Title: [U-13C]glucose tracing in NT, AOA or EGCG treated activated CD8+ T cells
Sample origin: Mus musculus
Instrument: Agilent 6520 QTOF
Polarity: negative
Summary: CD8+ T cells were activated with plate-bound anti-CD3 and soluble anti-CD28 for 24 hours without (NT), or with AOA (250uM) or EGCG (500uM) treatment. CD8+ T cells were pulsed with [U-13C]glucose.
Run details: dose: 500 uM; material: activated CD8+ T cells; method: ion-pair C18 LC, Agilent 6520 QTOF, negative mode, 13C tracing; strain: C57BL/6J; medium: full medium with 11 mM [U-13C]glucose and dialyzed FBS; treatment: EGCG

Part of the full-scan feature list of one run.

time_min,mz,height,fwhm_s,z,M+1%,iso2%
1.57,271.008,1.4e3,2,-,-,-
1.57,531.008,1.4e3,6,-,-,-
1.57,463.009,1.4e3,9,-,-,-
1.57,459.006,1.3e3,10,-,-,-
1.57,495.018,1.3e3,2,-,-,-
1.57,497.015,1.3e3,9,-,-,-
1.57,513.012,1.3e3,16,-,-,-
1.57,527.009,1.3e3,3,-,-,-
1.57,210.999,1.1e3,7,-,-,-
1.57,218.992,2.8e3,11,-,-,-
1.57,276.998,2.6e3,2,-,-,-
1.57,359.002,2.4e3,4,1,21,-
1.57,325.000,2.4e3,10,-,-,-
1.57,381.003,2.4e3,13,-,-,-
1.57,305.008,2.3e3,10,-,-,-
1.57,383.009,2.1e3,9,-,-,-
1.57,385.004,2.0e3,7,-,-,-
1.57,260.995,2.0e3,8,-,-,-
1.57,421.008,2.0e3,7,-,-,-
1.57,457.005,1.8e3,12,-,-,-
1.57,447.011,1.8e3,6,-,-,-
1.57,303.006,1.8e3,6,-,-,-
1.57,347.004,1.7e3,4,-,-,-
1.57,313.003,1.7e3,2,-,-,-
1.57,285.001,1.5e3,6,-,-,-
1.57,465.016,1.5e3,4,-,-,-
1.57,491.008,1.5e3,11,-,-,-
1.57,429.012,1.4e3,4,-,-,-
1.57,207.003,1.4e3,2,-,-,-
1.57,519.014,1.4e3,8,-,-,-
1.57,477.011,1.3e3,8,-,-,-
1.57,537.009,1.3e3,6,-,-,-
1.57,507.008,1.3e3,5,-,-,-
1.57,220.998,1.3e3,2,-,-,-
1.57,509.011,1.2e3,12,-,-,-
1.57,343.001,3.2e3,12,-,-,-
1.57,226.996,2.8e3,4,-,-,-
1.57,337.008,2.4e3,6,-,-,-
1.57,369.003,2.3e3,5,-,-,-
1.57,393.001,2.3e3,12,-,-,-
1.57,345.000,2.2e3,8,-,-,-
1.57,230.997,2.1e3,5,-,-,-
1.57,451.014,2.0e3,4,-,-,-
1.57,445.007,1.8e3,11,-,-,-
1.57,449.010,1.8e3,16,1,18,-
1.57,292.995,1.6e3,7,-,-,-
1.57,461.011,1.4e3,13,-,-,-
1.57,187.000,1.2e3,4,-,-,-
1.57,529.020,1.2e3,4,-,-,-
1.57,581.004,1.1e3,8,-,-,-
1.58,241.006,3.9e3,6,-,-,-
1.58,401.009,2.3e3,10,-,-,-
1.58,439.006,1.9e3,9,-,-,-
1.58,143.070,1.4e3,2,-,-,-
1.58,511.008,1.2e3,2,-,-,-
1.58,407.004,2.1e3,9,-,-,-
1.58,278.992,2.0e3,3,-,-,-
1.58,311.000,1.7e3,13,-,-,-
1.58,465.010,1.6e3,11,-,-,-
1.59,411.003,1.9e3,11,-,-,-
1.59,299.005,1.8e3,5,-,-,-
1.59,277.142,1.8e3,2,-,-,-
1.59,487.011,1.7e3,10,-,-,-
1.59,471.007,1.7e3,13,-,-,-
1.59,255.017,1.6e3,3,-,-,-
1.59,262.997,2.0e3,8,-,-,-
1.59,194.998,1.6e3,3,-,-,-
1.59,363.004,1.9e3,3,-,-,-
1.59,479.013,1.3e3,8,-,-,-
1.60,250.999,2.2e3,8,-,-,-
1.60,197.040,1.4e3,1,-,-,-
1.60,187.006,1.3e3,2,-,-,-
1.60,533.016,1.2e3,4,-,-,-
1.60,475.008,1.2e3,8,-,-,-
1.60,221.081,2.7e3,1,-,-,-
1.61,421.154,2.6e3,1,1,31,40
1.61,278.997,2.1e3,6,-,-,-
1.61,283.002,1.5e3,2,-,-,-
1.61,481.013,1.4e3,1,-,-,-
1.61,193.086,4.0e3,1,1,15,-
1.61,271.135,2.4e3,2,-,-,-
1.61,431.183,2.4e3,1,1,27,-
1.61,349.000,1.8e3,2,-,-,-
1.62,293.175,3.6e3,1,-,-,-
1.62,191.010,2.2e3,2,-,-,-
1.62,212.999,2.2e3,6,-,-,-
1.62,255.013,1.8e3,1,-,-,-
1.62,239.000,1.5e3,5,-,-,-
1.62,271.227,1.4e3,2,-,-,-
1.62,142.993,1.3e3,5,-,-,-
1.62,151.036,1.3e3,1,-,-,-
1.62,146.022,1.1e3,1,-,-,-
1.62,130.992,3.4e3,1,-,-,-
1.62,185.080,2.1e3,2,-,-,-
1.62,293.000,1.4e3,4,-,-,-
1.62,142.994,1.3e3,1,-,-,-
1.62,503.007,1.1e3,8,-,-,-
1.62,569.014,1.1e3,10,-,-,-
1.63,197.806,3.1e3,6,-,-,-
1.63,254.028,1.7e3,2,-,-,-
